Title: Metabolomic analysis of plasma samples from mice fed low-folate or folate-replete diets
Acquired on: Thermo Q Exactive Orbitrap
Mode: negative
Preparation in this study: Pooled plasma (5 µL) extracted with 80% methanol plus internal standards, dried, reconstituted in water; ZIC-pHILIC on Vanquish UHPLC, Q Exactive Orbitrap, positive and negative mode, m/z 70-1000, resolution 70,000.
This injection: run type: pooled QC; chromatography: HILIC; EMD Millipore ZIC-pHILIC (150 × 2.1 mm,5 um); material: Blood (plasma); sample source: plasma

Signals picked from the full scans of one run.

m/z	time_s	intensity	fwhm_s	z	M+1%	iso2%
96.287	96	2.0e5	18	-	-	-
503.411	96	2.0e5	13	-	-	-
475.380	96	1.9e5	8	-	-	-
832.575	96	1.6e5	9	-	-	-
864.545	96	1.5e5	13	-	-	-
535.473	96	1.4e5	6	-	-	-
747.521	96	1.4e5	12	-	-	-
695.470	96	1.4e5	8	-	-	-
93.845	96	1.2e5	14	-	-	-
697.295	96	1.0e5	6	-	-	-
265.719	96	9.4e4	8	-	-	-
337.312	97	3.9e5	15	-	-	-
287.231	97	3.2e5	18	-	-	-
766.543	97	3.2e5	17	-	-	-
529.427	97	2.6e5	10	-	-	-
421.227	97	2.5e5	20	-	-	-
93.621	97	2.3e5	8	-	-	-
573.455	97	2.2e5	15	-	-	-
517.391	97	1.8e5	9	-	-	-
474.367	97	1.7e5	6	-	-	-
534.461	97	1.6e5	7	-	-	-
281.132	97	1.4e5	5	-	-	-
593.480	97	1.4e5	7	-	-	-
719.469	97	1.4e5	5	-	-	-
697.485	98	4.3e5	22	-	-	-
429.375	98	3.9e5	13	-	-	-
762.513	98	3.7e5	13	-	-	-
575.471	98	2.6e5	14	-	-	-
236.179	98	2.6e5	18	-	-	-
259.200	98	2.5e5	5	-	-	-
353.201	98	2.3e5	15	-	-	-
757.563	98	1.9e5	15	1	76	-
238.194	98	1.7e5	7	-	-	-
327.291	98	1.1e5	7	-	-	-
449.365	100	3.7e5	15	-	-	-
281.122	100	3.0e5	13	-	-	-
91.065	100	2.5e5	15	-	-	-
502.399	100	2.3e5	8	-	-	-
780.559	100	1.9e5	8	-	-	-
397.227	100	1.6e5	8	-	-	-
790.543	100	1.6e5	10	-	-	-
127.897	100	1.4e5	15	-	-	-
203.869	100	1.3e5	30	-	-	-
96.399	100	9.4e4	13	-	-	-
309.174	101	4.6e5	11	-	-	-
763.566	101	4.1e5	24	1	53	-
873.610	101	3.1e5	24	-	-	-
281.374	101	3.1e5	9	-	-	-
764.528	101	3.0e5	20	-	-	-
499.380	101	2.7e5	10	-	-	-
746.515	101	2.7e5	22	-	-	-
224.179	101	2.6e5	15	-	-	-
571.168	101	2.4e5	17	-	-	-
315.233	101	2.3e5	11	-	-	-
577.486	101	2.2e5	16	-	-	-
519.406	101	2.1e5	15	-	-	-
357.281	101	2.1e5	13	-	-	-
333.281	101	2.1e5	16	-	-	-
761.551	101	2.1e5	10	-	-	-
93.621	101	2.0e5	11	-	-	-
286.223	101	1.9e5	12	-	-	-
94.068	101	1.8e5	10	-	-	-
337.206	101	1.7e5	10	-	-	-
419.318	102	3.5e5	11	-	-	-
473.365	102	3.5e5	18	-	-	-
239.202	102	3.4e5	15	-	-	-
698.490	102	3.3e5	22	-	-	-
70.314	102	2.8e5	15	-	-	-
300.940	102	2.4e5	7	-	-	-
742.542	102	2.1e5	22	-	-	-
763.517	102	2.0e5	17	-	-	-
723.498	102	1.8e5	18	-	-	-
287.732	102	1.4e5	13	-	-	-
91.178	102	1.4e5	23	-	-	-
447.135	103	4.4e5	13	-	-	-
388.156	103	4.1e5	16	-	-	-
196.985	103	3.5e5	9	-	-	-
222.163	103	3.3e5	15	-	-	-
699.498	103	3.3e5	16	1	51	-
417.302	103	3.3e5	15	-	-	-
756.560	103	3.0e5	17	-	-	-
726.516	103	2.2e5	18	-	-	-
71.013	103	1.8e5	9	-	-	-
470.350	103	1.7e5	13	-	-	-
272.232	104	4.6e5	11	-	-	-
335.060	104	4.3e5	6	-	-	-
297.281	104	3.7e5	15	-	-	-
239.060	104	3.3e5	14	-	-	-
443.318	104	3.1e5	17	-	-	-
390.241	104	2.8e5	13	-	-	-
205.160	104	2.7e5	9	-	-	-
578.380	104	2.7e5	14	-	-	-
386.256	104	2.6e5	7	-	-	-
276.205	104	2.5e5	10	-	-	-
288.239	104	2.5e5	18	-	-	-
725.514	104	2.4e5	11	-	-	-
421.333	104	2.3e5	15	-	-	-
721.484	104	2.1e5	21	-	-	-
484.365	104	2.1e5	14	-	-	-
296.268	104	2.1e5	13	-	-	-
